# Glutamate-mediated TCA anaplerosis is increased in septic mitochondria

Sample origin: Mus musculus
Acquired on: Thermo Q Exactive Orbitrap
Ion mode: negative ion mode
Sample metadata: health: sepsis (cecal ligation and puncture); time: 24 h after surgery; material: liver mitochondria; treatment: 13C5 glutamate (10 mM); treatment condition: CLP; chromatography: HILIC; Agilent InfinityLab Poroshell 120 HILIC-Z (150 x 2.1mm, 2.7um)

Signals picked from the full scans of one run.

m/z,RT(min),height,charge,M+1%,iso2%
333.055,34.28,6.8e5,1,12,-
673.028,34.28,6.5e5,1,21,-
429.016,34.28,5.1e5,-,-,-
485.026,34.28,4.5e5,1,18,-
141.020,34.28,3.0e5,-,-,-
755.030,34.29,2.6e5,-,-,-
428.024,34.30,4.7e5,-,-,-
731.033,34.31,1.0e6,1,25,-
497.062,34.31,7.2e5,1,16,-
579.065,34.31,5.3e5,-,-,-
593.022,34.32,1.1e6,1,17,-
675.024,34.32,8.7e5,-,-,-
574.995,34.32,2.6e5,-,-,-
142.020,34.33,2.6e6,1,2,-
813.034,34.33,7.1e5,-,-,-
143.021,34.33,5.5e5,-,-,-
757.026,34.33,5.0e5,-,-,-
141.014,34.33,4.8e5,-,-,-
661.067,34.33,4.3e5,-,-,-
895.035,34.34,4.9e5,1,28,-
743.069,34.34,3.0e5,-,-,-
961.041,34.35,7.1e5,1,26,11
879.041,34.36,9.3e5,1,25,-
619.021,34.36,6.5e5,-,-,-
921.028,34.36,3.0e5,-,-,-
1043.041,34.36,2.7e5,1,33,-
633.036,34.37,4.9e6,1,18,-
715.038,34.37,3.7e6,1,21,6
797.040,34.37,1.8e6,1,24,-
537.018,34.37,8.9e5,-,-,-
839.027,34.37,3.9e5,1,28,-
977.036,34.37,3.4e5,-,-,-
783.024,34.37,2.6e5,-,-,-
701.023,34.38,5.2e5,-,-,-
389.031,34.38,4.2e5,-,-,-
307.028,34.39,2.8e5,-,-,-
373.012,34.43,1.6e6,-,-,-
455.015,34.43,1.2e6,-,-,-
656.997,34.46,2.4e5,-,-,-
127.002,34.48,2.1e6,-,-,-
209.005,34.48,4.5e5,-,-,-
362.983,34.48,2.9e5,-,-,-
291.008,34.49,9.5e5,-,-,-
141.014,34.49,3.7e5,-,-,-
567.008,34.65,3.9e5,1,17,-
320.998,34.66,3.6e5,-,-,-
649.010,34.67,2.5e5,1,18,-
403.001,34.69,7.2e5,1,12,-
485.005,34.69,6.3e5,-,-,-
156.991,34.74,5.5e5,1,5,-
115.921,34.79,1.4e6,-,-,-
202.028,34.84,2.1e6,-,-,-
447.036,34.84,1.9e6,1,19,13
529.040,34.84,5.8e5,1,23,11
611.042,34.84,2.7e5,1,27,11
433.021,34.85,4.3e5,1,21,18
283.029,34.86,4.7e6,1,5,2
202.027,34.86,3.2e6,1,2,-
365.033,34.86,2.5e6,1,11,15
187.010,34.86,1.4e6,1,13,-
351.017,34.86,4.1e5,1,12,-
173.031,34.86,3.5e5,1,16,-
176.981,34.86,2.7e5,1,14,41
507.045,34.86,7.3e5,1,33,5
425.042,34.86,5.4e5,1,26,24
159.015,34.86,3.2e5,1,13,73
157.036,34.86,2.5e5,1,18,23
343.038,34.87,1.7e6,1,20,29
589.048,34.87,3.6e5,1,37,31
285.027,34.88,6.6e5,-,-,-
284.030,34.88,4.6e5,-,-,-
301.027,34.88,4.2e5,1,22,27
174.002,34.88,4.1e5,1,14,-
204.027,34.88,2.3e5,1,21,-
269.014,34.89,4.8e5,1,7,-
359.016,34.91,6.2e5,-,-,-
441.019,34.93,2.9e5,1,17,-
381.010,34.96,6.3e5,-,-,-
189.009,34.96,4.4e5,1,6,-
189.980,34.96,3.5e5,1,6,-
299.007,34.97,1.4e6,-,-,-
463.014,34.97,2.9e5,1,17,-
218.007,35.01,7.2e5,-,-,-
220.997,35.01,2.5e5,-,-,-
374.993,35.01,2.4e5,-,-,-
231.979,35.02,3.1e5,1,7,-
115.921,35.14,1.9e6,-,-,-
234.976,35.14,1.5e6,1,6,39
202.988,35.14,6.4e5,1,6,-
115.921,35.29,1.7e6,-,-,-
115.921,35.96,1.3e6,-,-,-
115.921,36.24,1.2e6,-,-,-
115.921,36.30,1.2e6,-,-,-
181.010,36.50,3.5e6,-,-,-
141.017,36.52,5.1e6,-,-,-
115.921,36.54,1.1e6,-,-,-
115.921,36.66,1.1e6,-,-,-
116.929,36.67,6.6e5,-,-,-
115.921,36.76,1.1e6,-,-,-
141.017,36.80,3.7e6,-,-,-
